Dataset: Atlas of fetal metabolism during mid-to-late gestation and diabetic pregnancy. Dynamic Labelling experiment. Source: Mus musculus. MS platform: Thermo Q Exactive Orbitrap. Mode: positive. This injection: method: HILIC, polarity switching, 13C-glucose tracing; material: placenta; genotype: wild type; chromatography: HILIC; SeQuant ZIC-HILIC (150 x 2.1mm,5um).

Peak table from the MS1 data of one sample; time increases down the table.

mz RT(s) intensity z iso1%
115.123 241 1.9e4 - -
248.064 241 1.8e4 - -
264.101 241 1.5e4 - -
188.068 241 1.5e4 - -
131.049 245 1.0e5 - -
138.055 245 1.0e5 - -
210.050 245 8.7e4 - -
229.154 245 8.1e4 - -
159.114 245 6.4e4 - -
158.126 245 5.1e4 - -
212.105 245 4.7e4 - -
107.049 245 4.0e4 - -
206.102 245 3.6e4 - -
167.083 245 3.1e4 - -
232.129 245 2.5e4 - -
121.078 245 2.5e4 - -
244.063 245 2.1e4 - -
328.095 245 2.0e4 - -
158.097 245 1.9e4 - -
140.107 245 1.8e4 - -
208.118 245 1.7e4 - -
177.054 245 1.3e4 - -
119.073 245 1.0e4 - -
146.027 248 2.6e4 - -
324.128 248 2.5e4 - -
301.212 248 2.2e4 - -
228.134 248 1.4e4 - -
228.098 251 6.6e4 - -
119.035 251 5.9e4 - -
110.035 251 5.2e4 - -
139.098 251 4.5e4 - -
289.175 251 4.0e4 - -
219.097 251 3.6e4 - -
187.107 251 3.4e4 - -
241.079 251 2.3e4 - -
229.118 251 2.2e4 - -
330.059 255 4.9e4 - -
240.109 255 3.5e4 - -
144.113 255 3.2e4 - -
144.093 258 9.8e4 - -
144.092 258 5.8e4 - -
84.081 258 4.0e4 - -
213.123 258 3.9e4 - -
256.096 258 3.5e4 - -
144.109 261 1.0e5 - -
175.001 261 9.4e4 - -
295.065 261 6.0e4 - -
146.060 261 5.6e4 - -
144.120 261 2.3e4 - -
84.045 264 9.5e4 - -
347.217 267 9.1e4 - -
76.076 271 9.5e4 - -
273.120 283 8.3e4 - -
112.115 296 1.0e5 - -
249.061 302 8.2e4 - -
162.076 309 5.9e4 - -
130.159 309 5.3e4 - -
217.118 309 2.9e4 - -
298.110 309 1.7e4 - -
157.061 312 9.0e4 - -
244.079 312 8.8e4 - -
88.076 312 7.9e4 - -
275.159 312 6.4e4 - -
178.086 312 5.2e4 - -
213.123 312 5.1e4 - -
212.104 312 4.3e4 - -
134.117 312 3.2e4 - -
194.117 312 3.2e4 - -
310.139 312 3.2e4 - -
190.107 312 2.9e4 - -
221.113 312 2.7e4 - -
313.175 312 2.5e4 - -
142.086 312 2.5e4 - -
236.072 312 2.4e4 - -
228.195 312 2.2e4 - -
193.133 312 2.2e4 - -
98.097 312 1.7e4 - -
154.086 312 1.5e4 - -
159.065 312 1.4e4 - -
176.037 312 1.4e4 - -
158.081 312 1.4e4 - -
202.107 312 1.2e4 - -
159.076 312 9.3e3 - -
251.069 312 8.3e3 - -
174.076 312 7.9e3 - -
261.144 315 9.9e4 1 10
487.177 315 8.6e4 1 23
194.048 315 8.5e4 - -
239.138 315 8.3e4 1 13
266.074 315 7.9e4 - -
186.076 315 7.4e4 - -
144.982 315 4.9e4 - -
295.128 315 4.1e4 - -
365.206 315 4.1e4 1 31
182.048 315 3.9e4 - -
155.106 315 3.6e4 - -
174.998 315 3.3e4 - -
120.066 315 3.2e4 - -
146.027 315 2.7e4 - -
146.980 315 2.7e4 - -
